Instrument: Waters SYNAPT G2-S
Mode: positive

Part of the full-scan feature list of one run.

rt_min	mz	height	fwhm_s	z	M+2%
2.90	315.124	1.3e3	24	-	-
2.90	252.124	8.0e2	40	-	-
2.96	133.102	1.9e3	79	-	-
2.96	233.117	1.7e3	41	-	-
2.96	446.145	1.1e3	32	-	-
2.96	307.151	1.0e3	25	-	-
3.01	255.120	2.3e3	32	-	-
3.01	287.097	1.9e3	32	-	-
3.01	451.160	8.9e2	24	-	-
3.01	235.133	8.3e2	37	-	-
3.01	297.167	5.8e2	32	-	-
3.09	399.164	2.2e3	64	-	-
3.09	469.168	2.0e3	20	-	-
3.09	467.152	1.4e3	62	-	-
3.09	305.137	9.8e2	29	-	-
3.09	232.997	9.2e2	33	-	-
3.09	116.071	6.5e2	32	-	-
3.15	355.136	2.1e3	20	-	-
3.15	306.135	9.1e2	40	-	-
3.15	227.068	8.6e2	37	-	-
3.15	261.077	8.4e2	41	-	-
3.15	287.088	5.6e2	40	-	-
3.15	280.096	5.2e2	65	-	-
3.23	153.055	1.6e3	28	-	-
3.23	147.118	1.4e3	57	-	-
3.23	253.141	1.3e3	57	-	-
3.23	173.132	1.2e3	21	-	-
3.23	129.070	1.2e3	25	-	-
3.23	249.148	9.7e2	32	-	-
3.23	167.119	9.5e2	28	-	-
3.23	155.107	6.8e2	37	-	-
3.23	189.128	6.5e2	37	-	-
3.23	237.149	6.4e2	37	-	-
3.23	159.081	5.0e2	20	-	-
3.23	309.937	4.2e2	37	-	-
3.29	231.101	1.4e3	48	-	-
3.29	243.064	1.1e3	40	-	-
3.37	266.108	2.4e3	20	-	-
3.37	273.167	1.1e3	15	-	-
3.43	253.180	1.9e3	20	-	-
3.43	381.118	1.7e3	15	-	-
3.43	229.141	1.5e3	28	-	-
3.43	239.127	1.4e3	25	-	-
3.43	429.186	1.2e3	28	-	-
3.43	136.932	1.2e3	97	-	-
3.43	279.121	6.4e2	68	-	-
3.43	269.913	5.4e2	35	-	-
3.49	140.069	2.0e3	305	-	-
3.49	257.081	1.2e3	20	-	-
3.49	463.235	1.1e3	32	-	-
3.49	123.118	6.0e2	37	-	-
3.49	447.128	5.8e2	37	-	-
3.49	102.014	4.6e2	141	-	-
3.49	125.097	4.3e2	32	-	-
3.57	219.065	1.3e3	28	-	-
3.57	401.141	1.0e3	28	-	-
3.57	307.152	6.8e2	20	-	-
3.57	277.142	6.4e2	77	-	-
3.63	461.106	1.9e3	28	-	-
3.63	394.197	1.4e3	33	1	-
3.63	305.185	1.2e3	20	-	-
3.63	271.096	5.5e2	20	-	-
3.63	223.908	3.7e2	44	-	-
3.71	497.126	2.1e3	25	-	-
3.71	477.137	2.0e3	32	-	-
3.71	255.120	1.7e3	12	-	-
3.71	307.113	1.6e3	24	-	-
3.71	267.158	1.2e3	40	-	-
3.71	455.188	7.9e2	48	-	-
3.71	207.138	5.1e2	37	-	-
3.71	279.158	3.9e2	53	-	-
3.76	165.055	2.1e3	25	-	-
3.76	305.100	1.5e3	32	-	-
3.76	217.105	6.2e2	73	-	-
3.76	379.136	5.4e2	20	-	-
3.76	282.222	5.1e2	45	-	-
3.76	190.087	4.1e2	40	-	-
3.84	443.153	2.4e3	24	-	-
3.84	405.113	1.4e3	20	-	-
3.84	505.129	9.9e2	25	-	-
3.90	397.146	2.3e3	37	-	-
3.90	173.133	1.4e3	37	-	-
3.90	410.149	7.1e2	57	-	-
3.90	154.967	6.1e2	48	-	-
3.90	214.987	4.1e2	33	-	-
3.90	309.175	3.7e2	23	-	-
3.90	101.941	3.5e2	32	-	-
3.96	241.142	1.3e3	28	-	-
3.96	353.122	7.6e2	17	-	-
3.96	181.071	6.1e2	60	-	-
4.04	135.117	1.9e3	28	-	-
4.04	351.141	1.8e3	40	-	-
4.04	180.103	1.7e3	16	-	-
4.04	475.118	1.6e3	40	-	-
4.04	233.014	1.1e3	28	-	-
4.04	261.113	8.9e2	28	-	-
4.04	225.125	7.3e2	60	-	-
4.04	455.191	7.1e2	33	-	-
4.10	303.086	2.1e3	16	-	-
4.10	449.141	2.0e3	28	-	-
4.10	364.060	2.0e3	32	-	-
4.10	523.252	8.5e2	28	-	-
4.10	465.138	7.0e2	37	-	-
4.10	195.087	3.9e2	20	-	-
4.10	329.097	2.5e2	17	-	-
4.18	409.146	1.9e3	40	-	-
4.18	287.094	1.7e3	25	-	-
4.18	234.080	1.1e3	28	-	-
4.18	357.151	1.1e3	25	-	-
4.18	435.128	9.0e2	35	-	-
4.18	138.055	7.7e2	100	-	-
4.18	303.072	4.8e2	65	-	-
4.24	413.140	1.9e3	20	-	-
4.24	457.203	1.6e3	37	-	-
4.24	315.125	1.4e3	28	-	-
4.24	227.127	1.2e3	20	-	-
4.24	170.098	7.4e2	21	-	-
4.24	247.095	7.3e2	68	-	-
4.24	151.112	6.7e2	20	-	-
4.24	451.194	6.1e2	32	-	-
4.24	283.100	4.7e2	48	-	-
4.31	201.128	2.3e3	28	-	-
4.31	159.117	2.3e3	15	-	-
4.31	205.122	2.2e3	28	-	-
4.31	145.102	2.2e3	28	-	-
4.31	133.102	2.1e3	15	-	-
4.31	382.070	2.1e3	32	-	-
4.31	221.079	2.1e3	15	-	-
4.31	143.086	2.1e3	24	-	-
4.31	147.117	2.0e3	28	-	-
4.31	119.086	1.9e3	32	-	-
4.31	305.100	1.8e3	15	-	-
4.31	128.063	1.7e3	24	-	-
4.31	132.081	1.5e3	28	-	-
4.31	109.102	1.5e3	17	-	-
4.31	235.095	1.5e3	20	-	-
4.31	187.112	1.4e3	20	-	-
4.31	177.127	1.4e3	37	-	-
4.31	209.116	1.4e3	15	-	-
4.31	232.997	1.2e3	45	-	-
4.31	157.102	1.1e3	37	-	-
4.31	141.069	1.1e3	48	-	-
4.31	229.155	9.3e2	33	-	-
4.31	173.096	9.1e2	37	-	-
4.31	117.070	9.1e2	37	-	-
4.31	189.128	8.9e2	37	-	-
4.31	171.117	8.0e2	40	-	-
4.31	109.065	7.6e2	45	-	-
4.31	187.075	7.4e2	45	-	-
4.31	185.132	7.3e2	24	-	-
4.31	203.143	7.2e2	25	-	-
4.31	217.123	6.9e2	45	-	-
4.31	353.160	6.6e2	20	-	-
4.31	161.133	6.0e2	73	-	-
4.31	243.063	4.1e2	53	-	-
4.37	455.180	1.9e3	28	-	-
4.37	370.107	1.3e3	20	-	-
4.37	431.128	5.4e2	40	-	-
4.43	233.153	2.1e3	20	-	-
4.43	333.131	1.1e3	25	-	-
4.43	275.091	8.1e2	40	-	-
4.51	309.167	2.0e3	28	-	-
4.51	415.145	8.9e2	37	-	-
4.51	302.076	2.9e2	28	-	-
4.57	445.150	2.3e3	21	-	-
4.57	239.139	2.2e3	17	-	-
4.57	271.206	9.0e2	23	-	-
4.57	148.112	5.9e2	81	-	-
4.57	179.063	5.0e2	41	-	-
4.57	188.939	4.5e2	85	-	-
4.57	196.976	4.2e2	43	-	-
4.65	235.132	1.7e3	17	-	-
4.65	163.076	1.3e3	25	-	-
4.65	297.167	4.5e2	57	-	-
4.65	141.072	3.3e2	52	-	-
4.65	123.118	3.2e2	32	-	-
4.65	193.931	2.3e2	33	-	-
4.71	291.120	1.8e3	23	-	-
4.71	158.962	1.2e3	198	-	-
4.71	405.117	8.7e2	48	-	-
4.71	147.080	8.0e2	20	-	-
4.71	433.149	6.8e2	25	-	-
4.71	237.935	6.3e2	145	-	-
4.71	261.110	4.9e2	41	-	-
4.79	191.941	2.0e3	170	-	-
4.79	349.089	1.5e3	12	-	-
4.79	236.939	1.5e3	130	-	-
4.79	138.990	6.5e2	148	-	-
4.79	270.909	5.8e2	40	-	-
4.79	227.885	5.1e2	36	-	-
4.79	401.173	4.8e2	33	-	-
4.84	385.146	1.9e3	20	-	-
4.84	112.956	1.7e3	117	-	-
4.84	151.923	1.7e3	165	-	-
4.84	269.916	3.9e2	28	-	-
4.84	114.966	3.2e2	45	-	-
4.90	153.019	2.2e3	36	-	-
4.90	165.092	1.9e3	32	-	-
4.90	203.107	1.5e3	15	-	-
4.90	125.987	1.2e3	171	-	-
4.90	197.081	1.2e3	12	-	-
4.90	341.030	7.0e2	20	-	-
4.90	191.933	6.5e2	68	-	-
4.90	138.964	4.6e2	56	-	-
4.90	193.132	4.4e2	36	-	-
4.90	241.104	4.3e2	23	-	-
4.90	465.172	4.3e2	45	-	-
4.98	151.076	1.8e3	16	-	-
4.98	249.110	1.6e3	20	-	-
4.98	181.933	1.2e3	174	-	-
4.98	141.959	1.1e3	223	-	-
4.98	131.951	8.0e2	178	-	-
4.98	125.097	5.6e2	32	-	-
4.98	427.157	5.1e2	45	-	-
4.98	309.178	4.6e2	61	-	-
4.98	112.968	2.5e2	48	-	-
5.04	283.085	2.0e3	23	-	-
5.04	167.918	1.7e3	174	-	-
5.04	271.206	1.6e3	16	-	-
5.04	233.077	1.4e3	32	-	-
5.04	289.104	1.4e3	16	-	-
5.04	253.196	1.3e3	16	-	-
5.04	285.074	1.1e3	20	-	-
5.04	421.110	8.8e2	28	-	-
5.04	341.119	4.4e2	28	-	-
5.12	181.086	1.5e3	21	-	-
5.12	250.900	1.3e3	125	-	-
5.12	159.957	9.4e2	186	-	-
5.12	287.098	7.9e2	56	-	-
5.18	245.894	2.0e3	76	-	-
5.18	218.928	1.6e3	128	-	-
5.18	192.949	1.3e3	116	-	-
5.18	114.972	1.0e3	158	-	-
5.18	286.920	7.4e2	81	-	-
5.18	184.886	5.0e2	158	-	-
5.18	435.196	4.7e2	36	-	-
5.18	101.940	4.5e2	65	-	-
5.18	192.930	4.1e2	21	-	-
5.18	288.921	3.5e2	45	-	-
5.18	156.043	3.5e2	48	-	-
5.25	208.944	2.0e3	121	-	-
5.25	177.958	3.1e2	28	-	-
5.25	247.108	2.4e2	40	-	-
5.31	297.166	1.9e3	28	-	-
5.31	345.184	1.4e3	12	-	-
5.31	142.967	1.0e3	198	-	-
5.31	309.937	7.9e2	129	-	-
5.31	269.911	7.1e2	64	-	-
5.31	214.918	5.9e2	64	-	-
5.31	290.858	5.8e2	32	-	-
5.31	150.915	4.8e2	77	-	-
5.31	156.890	4.4e2	81	-	-
5.31	201.887	3.8e2	40	-	-
5.31	246.894	3.7e2	43	-	-
5.31	213.922	3.5e2	69	-	-
5.31	116.952	2.8e2	20	-	-
5.31	166.959	2.4e2	23	-	-
5.31	270.902	2.4e2	20	-	-
5.37	203.107	2.0e3	32	-	-
5.37	175.076	2.0e3	36	-	-
5.37	223.094	1.9e3	28	-	-
5.37	254.023	9.9e2	12	-	-
5.37	222.960	5.3e2	136	-	-
5.37	179.918	5.3e2	170	-	-
5.37	116.975	3.8e2	40	-	-
5.37	239.139	3.4e2	32	-	-
5.37	567.799	2.7e2	20	-	-
5.37	299.089	2.6e2	51	-	-
5.45	217.085	2.0e3	16	-	-
5.45	126.972	1.8e3	239	-	-
5.45	299.127	1.2e3	28	-	-
5.45	245.078	1.1e3	20	-	-
5.45	149.060	1.0e3	28	-	-
5.45	163.076	8.7e2	20	-	-
5.45	195.068	6.7e2	20	-	-
5.45	331.208	6.0e2	32	-	-
5.45	210.033	4.0e2	28	-	-
5.51	130.967	1.7e3	193	-	-
5.51	473.198	1.2e3	33	-	-
5.51	209.928	9.8e2	173	-	-
5.51	187.127	5.2e2	183	-	-
5.59	409.184	1.0e3	51	-	-
5.59	227.128	9.4e2	12	-	-
5.59	399.160	5.3e2	20	-	-
5.59	197.916	4.8e2	68	-	-
5.59	223.908	4.4e2	21	-	-
5.59	143.960	3.6e2	56	-	-
5.59	232.998	3.5e2	20	-	-
5.59	279.865	3.3e2	28	-	-
5.64	345.187	2.3e3	20	-	-
5.64	425.141	1.5e3	57	-	-
5.64	117.935	1.2e3	191	-	-
5.64	110.010	2.6e2	61	-	-
5.64	306.189	2.4e2	41	-	-
5.72	130.050	1.9e3	15	-	-
5.72	209.940	1.1e3	65	-	-
5.72	124.956	5.0e2	161	-	-
5.84	165.055	2.2e3	40	-	-
5.84	149.060	1.9e3	24	-	-
5.84	231.101	1.7e3	24	-	-
5.84	486.234	1.3e3	25	-	-
5.84	144.993	7.5e2	186	-	-
5.92	229.142	2.2e3	20	-	-
5.92	143.086	2.1e3	25	-	-
5.92	349.180	1.9e3	12	-	-
5.92	141.070	1.9e3	37	-	-
5.92	157.102	1.7e3	91	-	-
5.92	117.070	1.6e3	65	-	-
5.92	183.117	1.5e3	25	-	-
5.92	479.148	1.5e3	20	-	-
5.92	291.157	1.0e3	74	-	-
5.92	236.169	1.0e3	40	-	-
5.92	137.060	8.7e2	44	-	-
5.92	451.157	7.6e2	91	-	-
5.92	405.154	7.1e2	20	-	-
5.92	433.186	7.0e2	24	-	-
5.92	408.168	6.8e2	20	-	-
5.92	114.972	6.1e2	61	-	-
5.98	201.128	2.1e3	20	-	-
5.98	229.122	2.1e3	24	-	-
5.98	203.107	2.0e3	36	-	-
5.98	245.117	1.6e3	24	-	-
5.98	187.112	1.2e3	54	-	-
5.98	214.986	1.0e3	50	-	-
5.98	391.134	8.8e2	45	-	-
5.98	161.060	6.0e2	45	-	-
5.98	461.141	5.9e2	53	-	-
5.98	179.066	5.6e2	65	-	-
6.06	334.199	2.4e3	20	-	-
6.06	385.147	2.3e3	29	-	-
6.06	467.185	1.3e3	41	-	-
6.06	271.095	7.6e2	29	-	-
6.06	469.169	7.3e2	25	-	-
6.06	307.153	5.5e2	24	-	-
6.12	221.081	2.1e3	29	-	-
6.12	105.070	2.0e3	49	-	-
6.12	279.157	1.7e3	25	-	-
6.12	107.086	1.5e3	54	-	-
6.12	377.194	1.5e3	34	-	-
6.12	121.065	1.4e3	29	-	-
6.12	365.194	1.3e3	79	-	-
6.12	501.210	1.2e3	17	-	-
6.12	397.184	1.1e3	44	-	-
6.12	393.152	7.9e2	53	-	-
6.20	233.154	2.1e3	29	-	-
6.20	267.174	1.7e3	32	-	-
6.20	527.246	1.7e3	20	-	-
6.20	115.055	1.5e3	66	-	-
6.20	311.145	1.3e3	16	-	-
6.20	221.154	1.3e3	66	-	-
6.20	219.138	1.2e3	78	-	-
6.20	235.095	1.2e3	41	-	-
6.20	261.111	9.4e2	41	-	-
6.20	159.081	9.2e2	24	-	-
6.26	435.161	2.0e3	42	-	-
6.26	251.179	1.6e3	37	-	-
6.26	161.097	1.5e3	70	-	-
6.26	155.086	1.3e3	42	-	-
6.26	253.156	1.3e3	37	-	-
6.26	215.144	6.9e2	83	-	-
6.32	354.226	2.0e3	29	-	-
6.32	167.107	1.9e3	34	-	-
6.32	128.062	1.8e3	58	-	-
6.32	281.136	1.7e3	41	-	-
6.32	491.264	1.7e3	41	-	-
6.32	165.071	1.5e3	83	-	-
6.32	149.133	1.4e3	74	-	-
6.32	225.164	1.4e3	66	-	-
6.32	152.063	1.3e3	37	-	-
6.32	171.117	1.2e3	66	-	-
6.32	211.148	1.2e3	46	-	-
6.32	221.117	1.2e3	37	-	-
6.32	129.070	1.1e3	54	-	-
6.32	169.101	9.6e2	61	-	-
6.32	209.117	9.3e2	50	-	-
6.32	195.138	6.6e2	70	-	-
6.32	335.147	6.1e2	34	-	-
6.32	312.123	5.3e2	34	-	-
6.40	263.126	1.7e3	16	-	-
6.40	322.201	1.6e3	37	-	-
6.40	217.123	1.4e3	66	-	-
6.40	239.164	9.9e2	32	-	-
6.40	409.183	8.9e2	34	-	-
6.40	247.095	8.5e2	41	-	-
6.40	275.200	8.3e2	32	-	-
6.40	205.122	8.0e2	66	-	-
6.40	207.139	6.8e2	61	-	-
6.40	477.207	6.3e2	24	-	-
6.40	409.220	5.3e2	24	-	-
6.46	119.086	2.1e3	66	-	-
6.46	305.185	1.3e3	97	-	-
6.46	229.158	9.0e2	37	-	-
6.54	233.117	1.8e3	50	-	-
6.54	481.204	1.7e3	29	-	-
6.54	427.193	1.7e3	41	-	-
6.54	219.175	1.6e3	29	-	-
6.54	425.178	1.4e3	32	-	-
6.54	395.206	1.2e3	24	-	-
6.54	163.112	1.2e3	54	-	-
6.54	215.106	9.7e2	61	-	-
